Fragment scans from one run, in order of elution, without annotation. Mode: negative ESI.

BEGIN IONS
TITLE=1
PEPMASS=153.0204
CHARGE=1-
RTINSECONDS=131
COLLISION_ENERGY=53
62.0834 17
78.9550 19
79.9577 20
101.9223 20
108.0231 100
109.0309 28
115.0468 22
141.9609 29
153.0201 21
END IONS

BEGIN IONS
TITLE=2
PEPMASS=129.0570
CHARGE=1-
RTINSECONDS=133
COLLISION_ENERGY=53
60.2174 44
60.6434 41
88.7120 42
91.9738 84
95.9210 49
129.0571 100
END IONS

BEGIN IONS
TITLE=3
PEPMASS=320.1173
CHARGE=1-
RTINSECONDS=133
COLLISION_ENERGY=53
53.3424 75
55.1814 75
74.4782 80
85.2873 73
85.4086 78
91.7887 90
92.3298 96
101.9332 97
102.2176 86
107.4095 78
117.5458 86
124.5114 87
138.3114 100
175.7900 86
END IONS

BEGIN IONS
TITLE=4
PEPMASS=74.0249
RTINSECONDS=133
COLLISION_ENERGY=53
53.8930 11
53.9401 12
74.0249 100
END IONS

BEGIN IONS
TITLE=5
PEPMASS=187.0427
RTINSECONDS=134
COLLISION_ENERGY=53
53.4486 12
53.9177 11
56.3821 12
85.2075 13
88.7360 13
94.6926 14
115.0222 100
136.7770 16
187.0425 82
END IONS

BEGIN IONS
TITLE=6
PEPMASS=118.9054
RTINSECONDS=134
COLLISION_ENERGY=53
63.5888 96
66.9364 100
66.9405 93
72.4566 81
END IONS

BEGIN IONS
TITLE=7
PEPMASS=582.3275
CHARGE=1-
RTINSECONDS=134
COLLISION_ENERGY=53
51.9075 37
73.0297 100
256.0976 59
270.9899 50
348.8145 54
476.1356 50
END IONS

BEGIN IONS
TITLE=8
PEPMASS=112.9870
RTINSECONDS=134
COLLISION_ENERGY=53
65.2436 39
67.4993 43
68.7662 59
68.9957 100
77.3668 47
79.4197 49
84.6145 44
88.4013 44
97.2598 53
END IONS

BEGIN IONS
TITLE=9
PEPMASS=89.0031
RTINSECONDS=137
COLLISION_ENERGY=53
71.0139 100
87.0093 51
END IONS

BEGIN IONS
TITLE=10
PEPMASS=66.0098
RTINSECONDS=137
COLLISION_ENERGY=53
53.5888 3
56.0073 3
66.0098 100
END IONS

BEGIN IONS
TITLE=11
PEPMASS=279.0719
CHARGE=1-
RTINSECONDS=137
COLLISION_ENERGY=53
54.2729 75
57.8828 88
60.8346 87
68.6154 86
73.0297 100
84.5711 91
105.0249 100
121.7084 86
124.2003 87
203.5790 95
257.7744 95
END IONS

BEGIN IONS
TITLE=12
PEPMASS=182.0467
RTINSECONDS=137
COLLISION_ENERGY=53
108.0469 58
138.0577 100
141.0540 35
182.0472 56
END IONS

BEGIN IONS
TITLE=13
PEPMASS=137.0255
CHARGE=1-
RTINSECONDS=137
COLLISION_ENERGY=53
54.1662 6
65.5494 7
65.7186 7
93.0355 100
103.3313 7
137.0258 9
END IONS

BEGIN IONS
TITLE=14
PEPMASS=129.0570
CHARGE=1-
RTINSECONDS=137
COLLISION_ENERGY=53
55.0110 43
85.0664 100
91.9734 51
92.8768 44
END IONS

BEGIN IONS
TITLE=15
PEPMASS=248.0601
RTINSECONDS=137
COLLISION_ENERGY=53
50.6164 66
57.8341 60
62.0972 59
70.9866 63
71.3429 68
91.9753 100
101.7498 69
157.6867 67
END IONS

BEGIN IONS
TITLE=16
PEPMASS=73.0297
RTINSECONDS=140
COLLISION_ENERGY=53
54.4127 1
55.0187 19
73.0296 100
END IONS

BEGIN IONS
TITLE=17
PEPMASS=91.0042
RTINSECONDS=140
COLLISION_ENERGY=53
50.7850 71
64.4649 85
73.4308 100
END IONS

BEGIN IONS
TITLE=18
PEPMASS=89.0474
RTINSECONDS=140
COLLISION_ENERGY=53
71.0140 100
87.0094 49
END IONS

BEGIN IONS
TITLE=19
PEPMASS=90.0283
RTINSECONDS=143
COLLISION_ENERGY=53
72.0173 3
90.0286 100
END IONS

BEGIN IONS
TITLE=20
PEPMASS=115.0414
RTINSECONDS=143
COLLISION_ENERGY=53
53.4389 86
79.8548 85
80.6615 100
80.7077 92
115.0412 100
END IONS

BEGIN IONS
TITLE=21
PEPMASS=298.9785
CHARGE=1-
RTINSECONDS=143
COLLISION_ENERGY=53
79.9577 43
80.9656 26
90.8635 5
91.9752 5
101.0408 100
132.1635 5
158.8853 5
162.1671 4
183.0459 91
202.1366 6
209.0416 5
219.0228 16
244.0180 5
298.9788 99
END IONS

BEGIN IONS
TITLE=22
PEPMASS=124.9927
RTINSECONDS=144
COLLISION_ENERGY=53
79.9578 23
96.9612 100
124.9927 24
END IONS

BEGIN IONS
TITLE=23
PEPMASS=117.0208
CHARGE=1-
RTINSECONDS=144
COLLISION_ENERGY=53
56.7461 48
74.0332 100
100.9270 75
END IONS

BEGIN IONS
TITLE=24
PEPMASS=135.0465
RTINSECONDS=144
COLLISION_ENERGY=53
51.9676 15
65.9455 16
89.0252 27
99.9269 53
107.0518 29
135.0467 100
END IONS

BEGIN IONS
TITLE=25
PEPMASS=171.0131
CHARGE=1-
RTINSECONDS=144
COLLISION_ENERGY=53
56.0009 4
79.9576 100
107.0516 20
171.0130 46
END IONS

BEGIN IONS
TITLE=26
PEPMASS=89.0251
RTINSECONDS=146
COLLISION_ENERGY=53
71.0140 3
87.0094 2
89.0251 100
END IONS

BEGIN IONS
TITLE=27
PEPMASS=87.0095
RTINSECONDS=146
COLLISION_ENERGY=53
53.2740 8
53.3690 9
59.0137 10
76.6209 9
87.0094 100
END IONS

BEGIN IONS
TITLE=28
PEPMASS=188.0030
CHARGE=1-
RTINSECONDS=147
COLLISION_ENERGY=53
79.9578 92
107.0389 23
108.0469 100
188.0032 23
END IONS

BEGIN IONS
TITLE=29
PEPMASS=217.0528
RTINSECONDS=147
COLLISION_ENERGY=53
71.0140 5
79.9576 8
85.0110 4
93.0354 6
107.0516 6
115.0222 32
119.0516 100
137.0623 14
187.0433 10
217.0524 10
END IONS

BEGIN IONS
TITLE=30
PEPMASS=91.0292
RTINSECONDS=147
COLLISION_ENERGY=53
56.5839 6
57.2248 7
77.8617 7
77.9274 8
91.0294 100
END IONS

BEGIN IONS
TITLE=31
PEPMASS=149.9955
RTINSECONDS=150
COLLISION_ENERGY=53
56.8976 47
106.0062 100
118.1415 52
127.9674 46
149.9964 97
END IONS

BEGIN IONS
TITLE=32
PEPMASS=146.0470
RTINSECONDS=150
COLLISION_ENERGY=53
58.0297 100
61.9190 29
64.9311 27
74.0252 56
102.0573 65
146.0471 99
END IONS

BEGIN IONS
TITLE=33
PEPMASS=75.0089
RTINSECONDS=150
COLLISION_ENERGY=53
50.7843 6
59.0848 6
61.7775 6
65.1816 7
75.0090 100
END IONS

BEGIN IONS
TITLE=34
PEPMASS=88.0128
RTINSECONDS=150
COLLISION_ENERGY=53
62.7058 100
73.7244 94
77.5076 84
83.6492 79
86.0456 87
88.0128 96
END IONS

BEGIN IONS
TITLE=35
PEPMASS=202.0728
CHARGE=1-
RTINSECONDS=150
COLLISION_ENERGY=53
73.0296 62
91.9751 37
102.0573 100
114.0388 29
114.0937 49
128.0364 97
202.0715 38
END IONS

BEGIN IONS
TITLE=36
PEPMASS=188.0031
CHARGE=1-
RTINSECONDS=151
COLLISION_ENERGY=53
75.9172 6
79.9577 100
108.0422 20
109.0503 74
119.1053 9
129.0207 9
138.9848 7
180.8099 7
END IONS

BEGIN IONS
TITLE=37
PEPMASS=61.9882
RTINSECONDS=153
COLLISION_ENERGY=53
61.9883 100
END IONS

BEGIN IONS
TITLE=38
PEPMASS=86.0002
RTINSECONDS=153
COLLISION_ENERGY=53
55.0195 17
58.4002 16
63.9909 16
64.6947 18
66.2417 16
78.6586 19
86.0003 100
END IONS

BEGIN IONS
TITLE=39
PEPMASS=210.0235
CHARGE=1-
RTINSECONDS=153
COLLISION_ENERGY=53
62.9967 3
79.9577 100
80.9657 6
91.9715 6
91.9773 7
114.9874 3
130.0676 95
143.0250 4
146.0626 4
210.0235 44
END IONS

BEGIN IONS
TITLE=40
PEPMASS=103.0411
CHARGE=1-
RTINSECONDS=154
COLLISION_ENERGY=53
53.1311 94
53.3519 100
59.3038 96
END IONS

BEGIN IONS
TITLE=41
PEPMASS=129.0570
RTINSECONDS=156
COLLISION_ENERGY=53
63.1616 29
93.5563 28
97.2814 32
117.4976 30
129.0570 100
END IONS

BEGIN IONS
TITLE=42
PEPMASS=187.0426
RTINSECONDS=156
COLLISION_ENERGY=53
91.9724 22
115.0223 100
174.8783 11
187.0426 74
END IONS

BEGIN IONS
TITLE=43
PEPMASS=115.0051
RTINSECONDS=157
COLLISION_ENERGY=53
59.0746 61
71.0142 100
75.0984 57
102.8848 57
END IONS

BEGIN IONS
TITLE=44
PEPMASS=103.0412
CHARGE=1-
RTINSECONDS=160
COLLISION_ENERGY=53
53.9395 14
57.0344 63
59.0137 76
73.0296 26
103.0413 100
END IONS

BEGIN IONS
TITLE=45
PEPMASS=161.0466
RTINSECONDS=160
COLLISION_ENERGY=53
57.0344 53
87.0095 100
91.9745 80
99.0463 29
99.9129 26
143.0367 28
161.0457 30
END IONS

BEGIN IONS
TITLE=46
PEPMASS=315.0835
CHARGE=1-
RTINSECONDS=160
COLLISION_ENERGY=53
54.9793 40
55.0613 51
56.9224 38
68.9031 47
85.0838 44
87.0095 50
91.9752 100
123.8795 50
201.0028 47
234.8524 55
END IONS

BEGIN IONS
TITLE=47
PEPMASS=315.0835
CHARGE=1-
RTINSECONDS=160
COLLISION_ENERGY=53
51.6179 59
54.6303 69
55.1006 54
89.0247 100
106.3896 82
116.4154 70
159.6606 75
295.7164 91
END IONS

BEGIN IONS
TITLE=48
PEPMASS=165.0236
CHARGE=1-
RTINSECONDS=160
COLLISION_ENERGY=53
79.9580 9
80.9657 100
118.9202 3
165.0235 5
END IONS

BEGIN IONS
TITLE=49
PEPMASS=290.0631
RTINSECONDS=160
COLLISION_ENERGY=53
61.9882 100
91.9725 30
99.0220 29
161.8090 31
192.0923 32
END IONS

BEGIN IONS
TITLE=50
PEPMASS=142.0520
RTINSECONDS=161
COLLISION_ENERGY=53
59.8652 13
60.1678 15
73.8471 15
104.3713 15
104.7906 16
121.1580 17
125.5666 17
142.0519 100
END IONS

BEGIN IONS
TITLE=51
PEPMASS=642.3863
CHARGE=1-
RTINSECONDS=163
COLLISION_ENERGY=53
54.0735 5
59.0138 9
61.9883 100
82.0548 5
82.9194 8
95.9511 6
345.2145 7
403.3583 15
409.6969 7
461.9268 7
579.3878 36
END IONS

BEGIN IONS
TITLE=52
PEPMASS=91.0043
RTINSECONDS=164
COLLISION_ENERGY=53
53.1967 94
59.6374 73
62.2921 100
63.5480 82
69.3269 96
71.6010 99
80.3066 92
81.7147 83
END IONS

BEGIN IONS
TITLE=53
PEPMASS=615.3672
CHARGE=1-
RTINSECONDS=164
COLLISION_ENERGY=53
57.0337 31
91.9736 100
321.9867 33
357.6781 31
357.7239 35
403.3573 41
579.3889 80
END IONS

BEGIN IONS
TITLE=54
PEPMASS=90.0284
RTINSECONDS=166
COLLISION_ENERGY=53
55.6853 2
57.0072 1
61.3615 2
62.2144 2
71.6398 2
82.7827 2
86.7100 2
87.3786 2
87.3839 2
87.6202 1
90.0284 100
END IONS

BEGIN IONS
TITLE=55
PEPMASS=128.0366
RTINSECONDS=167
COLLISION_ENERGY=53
77.9674 3
82.0301 3
91.9771 3
96.8568 3
102.8947 3
113.0696 3
128.0367 100
END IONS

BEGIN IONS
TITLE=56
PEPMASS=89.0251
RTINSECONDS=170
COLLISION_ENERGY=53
71.0140 3
87.0094 2
89.0252 100
END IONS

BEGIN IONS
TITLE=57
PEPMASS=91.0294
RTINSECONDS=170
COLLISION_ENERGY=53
57.7642 8
66.5236 11
81.8458 9
91.0294 100
END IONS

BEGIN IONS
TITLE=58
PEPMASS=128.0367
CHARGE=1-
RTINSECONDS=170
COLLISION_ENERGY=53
50.5020 63
69.6610 71
77.7617 82
84.9438 100
94.2511 87
END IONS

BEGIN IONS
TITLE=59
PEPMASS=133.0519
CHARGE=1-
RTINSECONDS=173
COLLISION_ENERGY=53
57.0346 41
72.9933 57
76.9107 28
87.0455 36
89.0044 31
106.9419 30
133.0521 100
END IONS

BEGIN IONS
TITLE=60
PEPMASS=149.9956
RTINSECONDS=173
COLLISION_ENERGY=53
58.4480 40
68.6805 40
106.0058 45
120.8259 35
121.2046 39
125.1590 47
126.6648 39
142.3206 40
149.9957 100
END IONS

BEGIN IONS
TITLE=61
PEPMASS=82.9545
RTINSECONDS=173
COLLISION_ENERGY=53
66.9592 13
72.0978 1
82.9546 100
END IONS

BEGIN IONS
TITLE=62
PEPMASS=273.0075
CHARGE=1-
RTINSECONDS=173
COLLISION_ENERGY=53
98.9574 8
133.0311 44
134.0388 100
136.0425 10
137.0254 21
149.0618 30
178.0279 77
180.0335 17
193.0511 77
195.0563 16
228.9979 7
259.9544 8
END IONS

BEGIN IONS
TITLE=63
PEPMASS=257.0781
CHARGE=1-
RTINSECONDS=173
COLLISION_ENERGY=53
58.8884 32
60.0797 26
91.9760 67
96.9338 33
108.9127 32
128.0367 100
END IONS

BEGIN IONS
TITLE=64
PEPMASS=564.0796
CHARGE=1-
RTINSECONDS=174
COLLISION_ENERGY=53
79.9577 26
108.9268 13
131.0389 100
146.0622 44
226.0194 42
231.7505 13
273.7412 13
337.0926 13
478.6603 16
488.5508 14
END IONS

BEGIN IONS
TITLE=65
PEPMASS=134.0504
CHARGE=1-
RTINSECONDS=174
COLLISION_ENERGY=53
95.0681 13
121.9879 10
134.0504 100
END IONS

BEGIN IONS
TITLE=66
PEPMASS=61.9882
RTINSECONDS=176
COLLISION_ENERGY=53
61.9883 100
END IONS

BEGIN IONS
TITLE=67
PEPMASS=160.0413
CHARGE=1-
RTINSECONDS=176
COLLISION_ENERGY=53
58.0296 4
60.0325 3
62.8976 3
86.0893 3
91.9725 5
91.9773 4
92.0515 6
116.0517 4
118.0321 4
125.0766 3
160.0415 100
END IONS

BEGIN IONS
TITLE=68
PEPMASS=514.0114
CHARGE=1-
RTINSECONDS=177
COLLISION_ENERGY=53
56.9673 15
133.0308 24
134.0387 66
149.0611 21
160.0419 70
161.1548 16
178.0263 23
183.0623 16
193.0516 100
273.0084 39
279.7766 18
325.6849 17
341.6591 21
END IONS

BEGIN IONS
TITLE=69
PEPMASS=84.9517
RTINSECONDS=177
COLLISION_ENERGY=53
51.5346 2
51.8090 2
52.8454 2
68.9563 15
72.6583 2
79.5303 2
84.9517 100
END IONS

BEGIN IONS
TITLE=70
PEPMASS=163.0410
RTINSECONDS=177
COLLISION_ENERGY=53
93.0352 9
119.0516 100
163.0419 5
END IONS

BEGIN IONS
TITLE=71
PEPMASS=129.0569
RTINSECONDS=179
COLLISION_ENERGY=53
51.2175 29
61.4134 32
83.0335 36
89.2431 35
91.9744 100
94.5416 35
END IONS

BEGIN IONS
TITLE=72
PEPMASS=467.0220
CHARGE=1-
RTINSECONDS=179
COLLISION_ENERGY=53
57.0545 13
59.0363 14
92.8710 15
104.0768 15
131.0390 30
147.9276 13
160.0416 100
239.9982 21
265.0730 13
276.8260 13
301.7397 14
END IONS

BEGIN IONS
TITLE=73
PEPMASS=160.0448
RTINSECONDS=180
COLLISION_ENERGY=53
50.0661 1
54.9153 1
58.0297 3
91.9766 2
92.0513 3
116.0523 3
118.0313 2
118.0527 2
121.9098 1
160.0416 100
END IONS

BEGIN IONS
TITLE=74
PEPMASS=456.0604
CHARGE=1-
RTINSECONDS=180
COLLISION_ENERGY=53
82.8881 28
95.8687 30
96.0317 29
157.1809 34
193.0512 100
194.1912 29
197.0953 29
273.0070 52
END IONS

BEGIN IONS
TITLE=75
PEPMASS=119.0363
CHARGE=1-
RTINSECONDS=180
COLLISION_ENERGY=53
72.9933 70
73.9967 100
75.0091 84
76.0125 67
78.9162 34
91.9719 71
91.9771 72
105.9495 34
106.8572 39
END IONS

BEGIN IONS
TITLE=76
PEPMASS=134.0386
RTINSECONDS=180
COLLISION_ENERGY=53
54.5922 48
61.5435 52
112.1435 53
134.0401 100
END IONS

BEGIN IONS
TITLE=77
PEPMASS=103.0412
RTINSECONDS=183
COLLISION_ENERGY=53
55.0484 18
57.0345 86
59.0137 77
73.0298 40
103.0413 100
END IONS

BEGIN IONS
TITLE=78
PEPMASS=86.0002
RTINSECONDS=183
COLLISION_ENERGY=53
50.0260 13
54.4116 13
65.1727 16
67.8006 14
70.7079 14
73.4937 13
86.0002 100
END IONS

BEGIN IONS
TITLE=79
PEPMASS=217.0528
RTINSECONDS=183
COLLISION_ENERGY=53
91.9731 13
115.0221 100
122.9421 10
217.0526 60
END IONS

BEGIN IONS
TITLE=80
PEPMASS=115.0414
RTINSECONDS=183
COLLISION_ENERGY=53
58.2313 69
64.4399 71
65.9704 100
68.0865 95
74.7570 86
105.2608 85
END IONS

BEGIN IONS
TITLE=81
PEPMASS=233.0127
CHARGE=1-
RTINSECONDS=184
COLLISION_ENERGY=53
76.0063 12
91.9761 16
101.0851 18
115.0222 20
122.0392 13
123.0467 100
153.0573 66
233.0130 43
END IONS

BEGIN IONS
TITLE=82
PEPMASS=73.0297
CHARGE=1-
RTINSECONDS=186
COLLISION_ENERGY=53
53.8863 3
54.1406 4
55.0187 16
58.1728 5
73.0297 100
END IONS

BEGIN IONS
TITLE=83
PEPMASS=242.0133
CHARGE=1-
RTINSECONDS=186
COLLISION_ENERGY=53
79.9578 46
80.9657 5
118.0314 4
119.0516 15
134.0626 13
146.0260 13
147.0339 87
160.0416 4
161.0495 3
162.0573 100
242.0135 31
END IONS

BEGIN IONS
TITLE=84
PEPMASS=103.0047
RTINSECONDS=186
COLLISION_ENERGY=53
57.0345 76
59.0137 100
73.0298 56
91.9727 36
91.9780 26
END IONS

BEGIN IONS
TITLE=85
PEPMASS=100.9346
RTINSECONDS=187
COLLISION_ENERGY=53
71.6205 69
92.1913 65
100.9345 100
END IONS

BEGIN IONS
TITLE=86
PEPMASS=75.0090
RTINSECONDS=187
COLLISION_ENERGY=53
56.9143 18
75.0090 100
END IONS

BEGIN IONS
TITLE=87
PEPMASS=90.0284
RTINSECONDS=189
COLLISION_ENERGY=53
85.1646 2
90.0285 100
END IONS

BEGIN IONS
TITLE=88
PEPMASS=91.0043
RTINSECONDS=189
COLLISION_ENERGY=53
51.3432 82
78.9948 90
83.6709 100
END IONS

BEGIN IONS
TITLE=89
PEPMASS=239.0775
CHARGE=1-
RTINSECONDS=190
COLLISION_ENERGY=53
81.1154 80
133.9703 100
200.7873 93
END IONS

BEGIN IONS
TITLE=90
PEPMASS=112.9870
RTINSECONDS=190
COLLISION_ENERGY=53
54.2360 19
68.5846 21
68.9958 100
77.7096 24
80.1220 22
91.9721 30
97.6584 23
109.3699 20
END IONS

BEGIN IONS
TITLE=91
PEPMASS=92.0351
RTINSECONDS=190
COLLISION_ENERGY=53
50.3989 23
73.9915 26
92.0354 100
END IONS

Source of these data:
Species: Rattus norvegicus
Mass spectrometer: Thermo Q Exactive Orbitrap
Dose: 15 mg/kg/day
Time: 3 weeks treatment
Material: serum
Treatment: fluoxetine
Health: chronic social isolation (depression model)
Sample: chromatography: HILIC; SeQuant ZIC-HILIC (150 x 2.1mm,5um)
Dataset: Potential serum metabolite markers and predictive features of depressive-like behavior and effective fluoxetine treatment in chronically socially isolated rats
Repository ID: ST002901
